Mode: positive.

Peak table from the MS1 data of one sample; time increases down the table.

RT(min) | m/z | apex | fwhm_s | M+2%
2.78 | 381.204 | 2.5e3 | 1 | -
2.78 | 456.233 | 2.5e3 | 3 | -
2.79 | 195.092 | 2.0e4 | 2 | -
2.79 | 479.725 | 2.5e3 | 2 | -
2.79 | 248.223 | 1.3e4 | 2 | -
2.79 | 882.566 | 7.5e3 | 2 | 15
2.79 | 294.862 | 4.2e3 | 3 | -
2.79 | 495.765 | 2.7e3 | 3 | -
2.80 | 441.789 | 1.1e4 | 2 | -
2.80 | 481.496 | 4.8e3 | 2 | -
2.80 | 583.377 | 2.8e3 | 2 | -
2.80 | 328.223 | 1.1e4 | 2 | -
2.80 | 481.746 | 5.3e3 | 2 | -
2.81 | 555.363 | 6.8e3 | 2 | -
2.81 | 278.184 | 3.2e3 | 3 | -
2.81 | 609.294 | 1.8e4 | 2 | -
2.81 | 305.152 | 1.2e4 | 2 | -
2.82 | 478.265 | 4.1e3 | 2 | -
2.82 | 236.995 | 2.9e3 | 2 | -
2.83 | 505.522 | 3.0e3 | 3 | -
2.83 | 258.130 | 2.6e3 | 19 | -
2.83 | 505.271 | 2.6e3 | 3 | -
2.83 | 481.264 | 7.2e3 | 2 | -
2.83 | 513.299 | 3.3e3 | 3 | -
2.83 | 513.049 | 3.0e3 | 2 | -
2.83 | 256.954 | 2.8e3 | 4 | -
2.84 | 476.305 | 1.4e4 | 2 | -
2.85 | 473.511 | 5.5e3 | 3 | -
2.85 | 473.260 | 5.4e3 | 3 | -
2.85 | 630.675 | 3.5e3 | 3 | -
2.85 | 173.929 | 2.9e3 | 262 | -
2.85 | 274.965 | 3.7e3 | 69 | -
2.85 | 496.068 | 3.4e3 | 2 | -
2.86 | 271.920 | 3.7e3 | 2 | -
2.86 | 416.228 | 3.2e3 | 4 | -
2.87 | 220.026 | 3.1e3 | 2 | -
2.87 | 526.312 | 3.1e3 | 3 | -
2.87 | 236.995 | 2.8e3 | 2 | -
2.87 | 565.603 | 6.2e3 | 2 | -
2.87 | 552.784 | 3.5e3 | 3 | -
2.88 | 169.046 | 7.1e3 | 244 | -
2.88 | 552.532 | 2.5e3 | 2 | -
2.89 | 520.805 | 2.7e3 | 3 | -
2.89 | 374.228 | 2.9e3 | 2 | -
2.89 | 230.889 | 2.7e3 | 123 | -
2.90 | 460.255 | 2.5e3 | 3 | -
2.90 | 598.570 | 4.7e3 | 2 | -
2.90 | 598.325 | 3.2e3 | 3 | -
2.90 | 475.325 | 2.6e3 | 2 | -
2.91 | 282.903 | 3.6e3 | 3 | -
2.91 | 220.023 | 3.5e3 | 26 | -
2.91 | 520.332 | 8.5e3 | 2 | -
2.91 | 542.291 | 4.1e3 | 3 | -
2.91 | 542.041 | 3.9e3 | 2 | -
2.91 | 528.298 | 2.6e3 | 2 | -
2.91 | 434.034 | 2.5e3 | 2 | -
2.92 | 525.291 | 3.9e3 | 2 | -
2.92 | 176.553 | 3.7e3 | 262 | -
2.92 | 699.405 | 3.0e3 | 1 | -
2.92 | 528.550 | 2.8e3 | 3 | -
2.92 | 301.075 | 2.6e3 | 37 | -
2.92 | 433.835 | 2.5e3 | 2 | -
2.93 | 394.862 | 1.0e4 | 3 | -
2.93 | 591.787 | 9.9e3 | 2 | -
2.93 | 583.804 | 7.0e3 | 2 | -
2.93 | 610.761 | 2.8e3 | 2 | -
2.93 | 602.777 | 2.8e3 | 2 | -
2.93 | 471.258 | 2.5e3 | 2 | -
2.94 | 630.357 | 8.9e3 | 2 | -
2.94 | 420.576 | 3.8e3 | 2 | -
2.94 | 564.812 | 3.6e3 | 2 | -
2.94 | 533.273 | 3.3e3 | 2 | -
2.94 | 546.646 | 5.6e3 | 3 | -
2.94 | 410.236 | 4.0e3 | 3 | -
2.94 | 410.487 | 3.2e3 | 3 | -
2.94 | 533.022 | 3.0e3 | 2 | -
2.95 | 145.002 | 2.9e3 | 23 | -
2.96 | 438.993 | 1.2e4 | 2 | -
2.96 | 499.892 | 6.6e3 | 2 | -
2.96 | 375.169 | 6.2e3 | 2 | -
2.96 | 375.421 | 5.3e3 | 2 | -
2.96 | 578.557 | 3.0e3 | 3 | -
2.96 | 578.308 | 2.7e3 | 2 | -
2.97 | 584.989 | 9.8e3 | 2 | -
2.97 | 271.920 | 3.3e3 | 4 | -
2.97 | 523.309 | 3.1e3 | 3 | -
2.97 | 441.758 | 2.9e3 | 2 | -
2.97 | 523.059 | 2.8e3 | 3 | -
2.97 | 564.358 | 5.8e3 | 2 | -
2.97 | 569.311 | 3.0e3 | 2 | -
2.98 | 360.213 | 4.6e3 | 3 | -
2.99 | 374.228 | 6.0e3 | 2 | -
2.99 | 612.020 | 3.9e3 | 3 | -
3.00 | 459.268 | 5.8e3 | 2 | -
3.00 | 459.518 | 4.8e3 | 3 | -
3.00 | 218.974 | 2.8e3 | 38 | -
3.00 | 592.370 | 1.0e4 | 3 | -
3.00 | 593.364 | 4.3e3 | 3 | -
3.00 | 256.954 | 3.0e3 | 10 | -
3.00 | 666.349 | 2.5e3 | 3 | -
